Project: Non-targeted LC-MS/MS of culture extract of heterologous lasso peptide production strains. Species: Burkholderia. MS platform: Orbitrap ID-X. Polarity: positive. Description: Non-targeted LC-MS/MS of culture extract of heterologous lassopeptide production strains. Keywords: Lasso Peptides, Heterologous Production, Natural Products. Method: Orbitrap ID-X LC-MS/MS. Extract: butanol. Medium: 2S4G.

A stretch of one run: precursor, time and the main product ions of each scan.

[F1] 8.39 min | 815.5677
strong (>30%): 355.263 371.259 373.274
medium (5-30%): 247.169 253.195 254.202 335.237 337.252 353.248
weak (<5%): 372.262

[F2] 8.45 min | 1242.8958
strong (>30%): 355.263 373.274
medium (5-30%): 337.252 426.322 817.581
weak (<5%): 799.570

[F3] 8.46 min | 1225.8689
strong (>30%): 355.263 356.266 373.274 374.278
medium (5-30%): 337.253 818.585

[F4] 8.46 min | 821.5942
strong (>30%): 355.263 356.266 357.269 358.272 374.277 375.280
medium (5-30%): 359.275 373.274 376.283 377.286

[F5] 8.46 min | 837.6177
strong (>30%): 355.263 356.267 357.270 374.278 375.281
medium (5-30%): 358.273 373.274 376.284 427.326 428.329

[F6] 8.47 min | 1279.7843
strong (>30%): 426.186 427.190 444.196 462.206 853.485 870.493 871.497
medium (5-30%): 445.200 463.210 852.483

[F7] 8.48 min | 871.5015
strong (>30%): 409.182 426.186 427.191 444.196 445.201 463.212 853.487 871.501
medium (5-30%): 408.176 462.207

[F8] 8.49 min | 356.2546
strong (>30%): 81.070 93.070 95.085 105.070 107.086 119.086 145.101 146.105 160.120 214.168

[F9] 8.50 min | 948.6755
strong (>30%): 132.102
medium (5-30%): 355.264 412.285 483.209 540.391
weak (<5%): 356.267 373.277 464.284 465.195 501.223

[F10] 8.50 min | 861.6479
strong (>30%): 363.305 381.316 399.327 417.337
medium (5-30%): 109.101 127.111 253.195 271.206 355.263 373.275

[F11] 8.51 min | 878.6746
strong (>30%): 363.304 364.308 381.315 382.319 399.326 400.330 417.337 418.340 470.287 471.291

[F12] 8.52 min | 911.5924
strong (>30%): 351.305 355.263 369.315 373.274 449.272
medium (5-30%): 213.163 253.195 281.227 387.326 467.282
